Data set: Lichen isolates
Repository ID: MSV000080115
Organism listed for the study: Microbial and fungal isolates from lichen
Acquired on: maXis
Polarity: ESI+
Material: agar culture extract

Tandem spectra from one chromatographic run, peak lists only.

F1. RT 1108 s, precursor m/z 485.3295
m/z: 125.1139 129.9894 173.1067 195.1462 203.0460 228.1124 237.1096 301.0096 315.1470 331.6609 364.1967 398.8825 415.2458 419.3361 425.3531 433.0101 441.3040 441.7431 442.3054 481.8452 482.8199 483.2618 483.3027 483.3564 483.3758
rel_int: 0.266 0.489 0.360 0.331 0.381 0.288 0.331 0.259 0.317 0.281 0.353 0.331 0.417 0.353 0.266 0.281 0.547 0.417 1.000 0.288 0.288 0.274 0.554 0.187 0.281

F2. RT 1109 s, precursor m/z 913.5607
m/z: 129.9869 134.0000 140.1186 173.0776 182.0870 217.1048 253.0957 256.9640 275.1286 302.1843 403.1311 412.8718 421.3268 441.2954 455.1497 455.2863 457.3647 499.3732 557.3065 645.3486 647.3572 671.3597 762.9705 909.6276 911.0634 911.5005 911.6011 911.8568
rel_int: 0.365 0.356 0.458 0.348 0.432 0.610 0.390 0.432 0.415 0.356 0.365 0.373 0.339 0.407 0.390 0.365 0.348 0.373 0.348 1.000 0.593 0.517 0.407 0.356 0.348 0.373 0.610 0.551

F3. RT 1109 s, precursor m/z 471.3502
m/z: 107.9721 118.9164 184.8747 226.9501 328.7380 333.1118 336.9590 349.2390 352.3593 366.2235 392.0423 408.1254 410.9772 412.1886 431.0030 454.0336 456.9221 462.7437 468.3954 469.2930 469.3313 469.3522 469.3685 469.3940 469.8020
rel_int: 0.492 0.406 0.344 0.313 0.367 0.336 0.359 0.305 0.320 0.320 0.328 0.352 0.391 0.320 0.297 0.289 0.274 0.274 0.274 0.281 0.820 0.383 0.711 1.000 0.359

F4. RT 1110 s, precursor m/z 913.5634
m/z: 146.1235 150.1082 174.0845 204.0906 217.1055 284.7121 291.1357 300.2566 393.2214 438.7270 442.3071 455.2758 494.3056 509.3130 533.0626 632.9316 645.3505 646.3453 647.3414 665.0562 671.3611 674.3843 691.1096 856.1995 867.4767 880.5928 909.6394 911.5936
rel_int: 0.228 0.228 0.249 0.275 0.528 0.295 0.244 0.440 0.285 0.238 0.244 0.249 0.332 0.238 0.249 0.280 1.000 0.394 0.342 0.228 0.560 0.228 0.311 0.259 0.238 0.275 0.363 0.560

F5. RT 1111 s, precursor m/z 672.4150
m/z: 139.1096 173.0723 182.8962 187.1249 218.1141 226.9512 257.1649 271.0139 346.2029 362.9360 383.3109 385.3673 399.2617 427.4030 433.2951 456.3817 493.1336 519.2567 528.2574 559.1074 584.5456 627.4455 649.9191 656.1447 661.9390 669.5012 669.9797 670.5779
rel_int: 0.551 0.638 0.667 0.841 0.652 0.652 0.754 0.565 0.594 0.695 0.609 0.710 0.594 0.783 0.565 0.710 0.739 0.681 0.551 0.580 1.000 0.565 0.623 0.667 0.565 0.609 0.551 0.710

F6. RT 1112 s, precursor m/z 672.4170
m/z: 97.1024 140.1092 160.9818 217.1041 218.1203 221.1378 233.9964 272.1752 283.2632 310.9171 311.2963 332.2950 363.2547 373.1079 395.9496 415.1276 418.2927 441.2991 473.9645 500.3513 513.2196 519.2523 545.5798 592.5372 603.4249 668.6315 669.4015 670.4031
rel_int: 0.656 0.985 0.938 0.765 0.734 0.938 0.672 0.640 0.765 0.688 0.688 0.656 0.656 0.703 0.844 0.938 0.859 0.656 0.734 0.719 0.703 0.688 0.688 0.781 0.656 0.890 0.968 1.000

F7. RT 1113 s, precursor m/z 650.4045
m/z: 135.0988 135.1266 159.1183 173.0775 187.0736 188.0763 201.0876 215.1788 217.1021 227.0972 231.0613 285.2596 309.1751 339.2785 340.7582 342.2920 389.2450 474.0421 474.7617 475.3604 481.2481 582.2906 640.4296 646.5720 647.4561 648.4471 648.5161 648.8740
rel_int: 0.174 0.182 0.174 0.194 0.628 0.190 0.206 0.223 0.413 0.223 0.215 0.186 0.206 0.215 0.198 0.178 0.206 0.190 0.227 0.186 0.215 0.182 0.202 0.255 1.000 0.522 0.255 0.219

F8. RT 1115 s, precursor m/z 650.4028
m/z: 123.1136 147.1190 173.0855 187.0751 188.1038 197.0803 217.1072 225.0985 250.9030 263.8954 275.2344 305.1569 307.1924 311.3842 317.2843 339.2862 351.2469 356.2595 361.2698 384.3094 407.3097 446.8861 511.3547 646.3118 647.4393 647.5507 648.0840 648.4382
rel_int: 0.359 0.514 0.232 0.857 0.337 0.243 0.619 0.431 0.243 0.271 0.232 0.293 0.243 0.265 0.260 0.459 0.249 0.282 0.304 0.260 0.232 0.260 0.243 0.238 1.000 0.232 0.276 0.414

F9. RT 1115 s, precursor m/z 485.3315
m/z: 124.0872 131.0876 200.1237 208.2145 217.1044 232.9716 297.7204 323.1289 329.1352 331.0952 333.2027 339.2827 386.2260 391.8691 393.3204 418.2399 429.2694 437.3235 441.2859 442.2195 442.2925 449.4016 464.4581 482.2859 482.4520 482.9111 483.2794 483.5280
rel_int: 0.719 0.507 0.549 0.578 0.662 0.789 0.493 0.747 0.620 0.634 0.521 0.606 0.676 0.493 0.831 0.578 0.507 0.535 1.000 0.662 0.549 0.493 0.493 0.549 0.634 0.592 0.535 0.592

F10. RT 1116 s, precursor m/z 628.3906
m/z: 60.0209 173.0786 173.1454 195.1428 203.0992 236.1322 294.2135 296.2415 330.2260 339.2852 355.0765 358.3620 368.0918 461.3099 486.4860 546.5557 557.4514 604.5149 617.4360 619.4536 624.6125 625.6306 625.9193 626.4289 626.6290
rel_int: 0.263 0.354 0.338 0.489 0.278 0.263 0.466 0.301 0.429 1.000 0.278 0.308 0.301 0.346 0.316 0.346 0.286 0.451 0.323 0.338 0.271 0.376 0.323 0.692 0.391

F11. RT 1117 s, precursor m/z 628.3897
m/z: 173.0769 174.0789 181.9550 199.0996 204.9128 214.1461 219.1027 273.1803 300.2192 312.2902 313.2089 320.1724 330.8879 341.3598 361.1780 366.2684 383.3113 384.3151 389.7630 461.8012 582.3330 617.3692 617.4175 623.9343 625.3820 625.9229 626.3811 626.5310
rel_int: 0.550 0.563 0.588 0.662 0.662 0.688 0.588 0.638 0.675 0.550 0.738 0.588 0.638 0.575 0.575 0.713 0.613 0.913 0.575 0.588 0.575 0.638 0.887 0.563 0.575 1.000 0.662 0.600

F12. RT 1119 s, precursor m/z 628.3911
m/z: 140.9773 173.0773 177.1121 193.0879 244.1606 257.0241 265.1088 265.1477 288.1476 291.1590 304.9824 305.1701 309.9627 311.2872 327.2018 365.1343 368.3437 384.2969 477.3191 495.7353 516.3301 539.4084 562.9488 572.8715 583.4481 625.6317 625.9260 626.4266
rel_int: 0.351 0.291 0.297 0.257 0.304 0.263 0.304 0.338 0.324 0.324 0.284 0.284 0.277 0.345 0.263 0.365 0.284 0.270 0.297 0.304 0.270 0.304 0.263 0.277 0.284 0.351 0.351 1.000
